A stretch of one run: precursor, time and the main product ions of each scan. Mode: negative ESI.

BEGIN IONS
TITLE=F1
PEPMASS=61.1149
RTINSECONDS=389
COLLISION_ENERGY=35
60.9919 100
END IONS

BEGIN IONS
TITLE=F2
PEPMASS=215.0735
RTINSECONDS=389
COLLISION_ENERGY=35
215.0736 100
66.9648 22
149.1155 13
65.9570 12
147.0999 8
144.0079 5
93.0527 4
143.9999 4
142.9964 4
138.0386 3
92.0493 3
159.0108 3
139.0419 1
171.0194 1
158.0074 1
END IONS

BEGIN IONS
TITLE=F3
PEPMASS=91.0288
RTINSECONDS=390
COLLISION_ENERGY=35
91.0289 100
74.9895 26
50.0024 23
59.0126 17
75.9610 6
59.9660 5
64.0180 2
71.0125 2
87.9173 2
END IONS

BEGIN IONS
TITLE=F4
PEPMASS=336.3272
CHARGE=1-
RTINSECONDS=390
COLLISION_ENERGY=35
336.3272 100
58.0286 5
61.9870 5
135.8235 2
76.9082 2
74.0866 2
75.9002 2
95.9785 2
65.9284 2
72.0138 2
END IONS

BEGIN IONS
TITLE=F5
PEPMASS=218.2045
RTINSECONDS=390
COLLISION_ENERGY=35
145.0495 100
88.0391 88
83.0489 73
146.0819 34
94.0405 32
196.0700 29
95.0605 28
END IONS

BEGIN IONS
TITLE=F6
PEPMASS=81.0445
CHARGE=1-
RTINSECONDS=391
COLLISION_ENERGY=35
81.0445 100
65.0133 18
64.0180 5
73.0172 1
END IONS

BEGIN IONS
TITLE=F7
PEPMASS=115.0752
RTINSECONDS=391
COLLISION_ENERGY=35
115.0753 100
59.0126 28
71.0489 11
73.0395 10
71.0126 10
57.9187 6
82.9619 4
59.0178 4
END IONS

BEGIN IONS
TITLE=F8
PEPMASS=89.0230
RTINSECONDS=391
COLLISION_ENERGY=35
89.0231 100
59.0126 7
71.0126 4
87.0075 4
78.9617 4
54.0275 4
52.9573 3
69.8915 3
END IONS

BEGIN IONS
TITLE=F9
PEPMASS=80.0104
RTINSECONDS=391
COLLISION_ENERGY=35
61.9694 100
69.0842 88
58.9287 79
END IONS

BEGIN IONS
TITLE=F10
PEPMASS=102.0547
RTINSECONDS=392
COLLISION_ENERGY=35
102.0548 100
73.0282 62
61.9871 61
69.9859 6
END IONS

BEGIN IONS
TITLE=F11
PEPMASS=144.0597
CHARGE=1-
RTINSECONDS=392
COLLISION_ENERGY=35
99.9245 100
99.0662 38
65.0132 36
118.0397 29
133.1438 23
72.1063 22
56.9346 21
END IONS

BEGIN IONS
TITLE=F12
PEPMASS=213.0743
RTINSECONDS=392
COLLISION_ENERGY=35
213.0779 100
64.9690 22
149.1155 12
63.9612 11
147.0998 8
142.0041 4
141.0005 4
93.0527 3
92.0493 3
136.0428 3
157.0152 2
137.0463 2
65.9684 2
156.0115 2
148.1121 1
END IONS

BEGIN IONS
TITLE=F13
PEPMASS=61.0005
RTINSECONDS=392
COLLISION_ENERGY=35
60.9918 100
END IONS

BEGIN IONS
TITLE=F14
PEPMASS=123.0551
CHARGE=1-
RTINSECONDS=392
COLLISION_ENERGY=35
81.0446 100
123.0552 83
56.9946 58
82.0286 30
58.0286 26
66.8818 16
END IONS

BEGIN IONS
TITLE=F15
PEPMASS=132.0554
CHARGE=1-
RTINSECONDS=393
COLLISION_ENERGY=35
132.0556 100
91.0289 70
67.0289 60
105.0444 27
65.0132 14
77.0133 14
81.0445 12
93.0001 12
57.0016 7
113.0146 7
64.0179 7
56.9939 6
END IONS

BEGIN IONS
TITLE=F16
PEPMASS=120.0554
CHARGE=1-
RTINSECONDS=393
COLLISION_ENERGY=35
120.0555 100
61.9871 12
79.0289 6
103.9190 5
79.9561 3
84.1052 3
75.8729 3
72.9326 2
END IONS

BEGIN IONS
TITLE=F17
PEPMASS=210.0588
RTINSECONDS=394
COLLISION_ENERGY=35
210.0590 100
156.0116 76
141.0006 76
61.9871 37
64.9691 16
63.9612 16
92.0493 10
183.0667 4
END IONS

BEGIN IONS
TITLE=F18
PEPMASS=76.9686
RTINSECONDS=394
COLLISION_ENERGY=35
76.9688 100
59.9660 3
59.9841 3
END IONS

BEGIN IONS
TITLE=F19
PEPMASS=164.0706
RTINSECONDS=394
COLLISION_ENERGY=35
147.0441 100
164.0708 61
72.0078 33
120.0443 8
61.9872 7
END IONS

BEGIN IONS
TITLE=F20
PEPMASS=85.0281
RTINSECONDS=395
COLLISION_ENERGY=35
85.0282 100
68.9550 55
72.8963 7
70.9098 7
END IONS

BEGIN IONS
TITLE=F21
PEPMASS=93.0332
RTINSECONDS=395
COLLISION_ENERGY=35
93.0333 100
65.0133 4
73.0103 4
74.9895 2
65.9972 2
65.0385 2
66.0085 1
66.0337 1
66.0165 1
74.9068 1
END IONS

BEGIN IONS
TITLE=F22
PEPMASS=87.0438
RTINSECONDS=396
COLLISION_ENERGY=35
87.0439 100
63.9979 3
63.0715 3
61.0920 3
END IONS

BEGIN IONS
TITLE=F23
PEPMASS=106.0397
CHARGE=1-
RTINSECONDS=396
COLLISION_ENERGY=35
106.0398 100
65.0133 17
64.0180 11
59.9953 4
69.9601 1
END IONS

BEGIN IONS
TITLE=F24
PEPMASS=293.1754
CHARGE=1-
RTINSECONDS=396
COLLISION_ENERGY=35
221.1543 100
236.1052 81
220.1465 46
293.1778 23
218.0193 8
61.9871 8
71.0127 7
146.9651 7
192.1152 5
END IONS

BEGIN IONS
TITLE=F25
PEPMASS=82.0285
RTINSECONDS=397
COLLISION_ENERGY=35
82.0286 100
65.9972 10
66.0085 9
64.0180 5
66.9580 4
68.8994 3
67.9568 2
END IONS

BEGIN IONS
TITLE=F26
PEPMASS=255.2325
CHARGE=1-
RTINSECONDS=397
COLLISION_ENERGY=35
255.2327 100
END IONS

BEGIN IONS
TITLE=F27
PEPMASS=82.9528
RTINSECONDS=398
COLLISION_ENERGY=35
82.9529 100
66.9580 6
END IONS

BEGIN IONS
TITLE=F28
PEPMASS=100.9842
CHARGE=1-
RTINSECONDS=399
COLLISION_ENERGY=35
56.9946 100
58.0286 56
60.9920 52
74.9927 38
87.1116 28
84.9501 21
END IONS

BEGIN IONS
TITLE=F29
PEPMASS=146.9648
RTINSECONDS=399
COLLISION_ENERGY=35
61.9871 100
END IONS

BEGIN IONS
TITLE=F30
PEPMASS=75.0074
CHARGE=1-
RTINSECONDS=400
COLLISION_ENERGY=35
75.0075 100
59.9661 23
END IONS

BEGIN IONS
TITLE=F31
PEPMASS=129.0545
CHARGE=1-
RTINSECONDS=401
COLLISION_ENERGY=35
83.0490 100
79.0602 57
81.0529 48
END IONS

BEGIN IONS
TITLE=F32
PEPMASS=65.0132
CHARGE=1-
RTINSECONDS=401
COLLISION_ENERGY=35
65.0133 100
60.9525 1
END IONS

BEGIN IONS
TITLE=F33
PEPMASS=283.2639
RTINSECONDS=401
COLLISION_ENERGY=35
283.2642 100
189.1027 1
END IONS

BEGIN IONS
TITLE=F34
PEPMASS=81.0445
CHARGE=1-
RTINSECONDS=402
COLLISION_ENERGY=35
81.0446 100
65.0133 20
64.0180 6
END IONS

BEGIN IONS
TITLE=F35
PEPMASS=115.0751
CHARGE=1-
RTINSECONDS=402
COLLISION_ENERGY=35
115.0752 100
59.0126 36
71.0489 14
71.0126 12
73.0395 9
79.1088 6
105.9928 5
END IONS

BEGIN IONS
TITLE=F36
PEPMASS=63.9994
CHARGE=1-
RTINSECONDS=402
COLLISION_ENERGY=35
63.9914 100
63.9994 18
63.9612 3
END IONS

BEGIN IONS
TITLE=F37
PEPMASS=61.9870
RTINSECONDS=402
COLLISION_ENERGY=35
61.9871 100
61.9951 15
END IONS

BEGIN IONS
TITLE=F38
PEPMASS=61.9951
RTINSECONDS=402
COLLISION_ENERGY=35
61.9871 100
61.9951 16
END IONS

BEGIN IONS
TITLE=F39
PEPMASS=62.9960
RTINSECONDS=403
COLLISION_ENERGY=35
62.9961 100
60.9919 1
END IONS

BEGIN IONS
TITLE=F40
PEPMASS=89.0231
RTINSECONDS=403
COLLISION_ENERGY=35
89.0232 100
71.0126 4
87.0075 2
73.0101 1
70.0119 1
END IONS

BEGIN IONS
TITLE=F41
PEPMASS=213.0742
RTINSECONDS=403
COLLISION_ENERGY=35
213.0779 100
64.9690 20
149.1155 12
63.9612 10
147.0998 8
142.0041 4
141.0005 3
93.0527 3
92.0493 3
136.0427 2
157.0153 2
65.9684 2
156.0115 2
137.0463 1
148.1122 1
146.0966 1
END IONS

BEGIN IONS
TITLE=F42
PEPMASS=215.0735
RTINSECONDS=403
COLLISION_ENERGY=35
215.0735 100
66.9648 21
149.1155 13
65.9570 11
147.0998 10
144.0080 5
143.9997 4
93.0527 3
92.0493 3
142.9964 3
159.0108 3
96.9589 2
138.0383 2
158.0076 2
139.0419 2
171.0189 1
172.0028 1
END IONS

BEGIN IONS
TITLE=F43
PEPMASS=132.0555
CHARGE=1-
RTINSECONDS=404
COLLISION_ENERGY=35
132.0556 100
91.0289 98
67.0289 60
105.0445 30
81.0446 19
65.0132 17
77.0132 12
93.0000 9
64.0180 9
50.0024 5
73.1006 5
104.0760 4
70.0005 4
END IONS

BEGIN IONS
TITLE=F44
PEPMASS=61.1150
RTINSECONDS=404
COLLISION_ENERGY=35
60.9919 100
END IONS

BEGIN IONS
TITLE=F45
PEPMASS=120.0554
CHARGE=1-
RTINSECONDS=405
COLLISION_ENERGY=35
120.0555 100
61.9871 6
79.0289 4
65.0134 2
109.0885 2
70.0113 2
72.9105 2
70.0323 2
57.9914 1
END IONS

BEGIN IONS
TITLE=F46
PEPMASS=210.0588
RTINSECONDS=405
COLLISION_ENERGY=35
210.0589 100
141.0005 68
156.0116 65
64.9690 15
63.9612 12
92.0493 8
183.0667 6
61.9871 4
END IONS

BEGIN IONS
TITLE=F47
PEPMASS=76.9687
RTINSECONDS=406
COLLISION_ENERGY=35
76.9688 100
59.9841 6
59.9660 3
END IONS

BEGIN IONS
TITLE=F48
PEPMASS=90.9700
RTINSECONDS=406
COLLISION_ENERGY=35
90.9701 100
74.9895 73
50.0024 47
59.0127 14
59.9661 11
75.9610 11
64.0180 9
65.0133 5
57.0346 4
81.9431 4
74.9693 4
61.8980 3
END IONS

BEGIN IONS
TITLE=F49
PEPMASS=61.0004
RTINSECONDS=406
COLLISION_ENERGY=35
60.9919 100
END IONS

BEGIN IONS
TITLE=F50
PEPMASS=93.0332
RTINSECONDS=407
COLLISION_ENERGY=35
93.0333 100
73.0103 4
65.0133 4
65.0384 2
65.9973 2
74.9894 1
66.0166 1
79.9850 1
64.9242 1
50.0310 1
END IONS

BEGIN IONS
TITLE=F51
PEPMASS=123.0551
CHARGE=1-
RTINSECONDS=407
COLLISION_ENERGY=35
81.0446 100
123.0553 93
82.0286 36
56.9946 29
59.9841 13
64.0180 13
82.0397 9
65.0133 9
58.9325 7
END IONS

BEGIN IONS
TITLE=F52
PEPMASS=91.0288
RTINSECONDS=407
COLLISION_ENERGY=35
91.0289 100
74.9895 32
50.0024 27
59.0126 6
64.0181 6
59.9661 5
75.9611 4
65.0133 2
65.9761 2
66.9156 1
74.8947 1
END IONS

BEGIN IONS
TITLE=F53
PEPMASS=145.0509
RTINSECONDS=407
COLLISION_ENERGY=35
118.0398 100
145.0509 29
64.0180 9
77.0132 7
99.0804 7
82.9290 6
100.9247 5
120.1512 5
110.9562 5
END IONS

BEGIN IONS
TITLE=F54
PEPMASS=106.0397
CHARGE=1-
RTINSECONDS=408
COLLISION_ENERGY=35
106.0399 100
65.0133 14
64.0181 10
59.9953 5
79.0291 1
END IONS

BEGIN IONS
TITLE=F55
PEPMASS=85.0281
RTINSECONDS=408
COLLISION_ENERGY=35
85.0282 100
68.9550 48
75.8990 8
END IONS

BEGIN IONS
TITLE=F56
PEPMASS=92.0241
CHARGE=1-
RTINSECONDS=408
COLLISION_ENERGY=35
65.0133 100
92.0241 83
50.0024 8
END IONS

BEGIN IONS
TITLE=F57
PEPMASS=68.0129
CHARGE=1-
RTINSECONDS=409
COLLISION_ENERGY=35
68.0129 100
50.0024 38
65.9973 3
END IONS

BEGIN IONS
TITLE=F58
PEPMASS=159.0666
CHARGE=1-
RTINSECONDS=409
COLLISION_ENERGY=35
78.9176 100
118.9409 56
159.0666 35
61.9871 35
132.0557 22
65.0133 22
106.0397 16
85.0282 16
93.0526 13
74.9925 12
115.0752 11
118.0398 10
76.9899 10
57.0333 9
136.9514 9
119.0477 7
113.0959 6
90.0084 6
END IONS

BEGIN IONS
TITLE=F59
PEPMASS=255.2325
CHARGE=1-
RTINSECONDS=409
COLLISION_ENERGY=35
255.2327 100
END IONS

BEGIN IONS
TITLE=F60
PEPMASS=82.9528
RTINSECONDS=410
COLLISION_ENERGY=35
82.9529 100
66.9580 6
END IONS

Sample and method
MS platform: Q Exactive
Preparation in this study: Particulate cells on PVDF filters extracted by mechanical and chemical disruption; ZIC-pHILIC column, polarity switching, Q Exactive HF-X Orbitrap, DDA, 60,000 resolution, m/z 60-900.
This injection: material: marine particulate matter on filter; method: HILIC negative mode DDA; time: 48 hours; latitude and longitude as deposited: 48.15 N, 123.01 W; dose: 90 nM; setting: Puget Sound seawater, 8 m depth, summer; treatment: 13C7,15N-labelled homarine
Title: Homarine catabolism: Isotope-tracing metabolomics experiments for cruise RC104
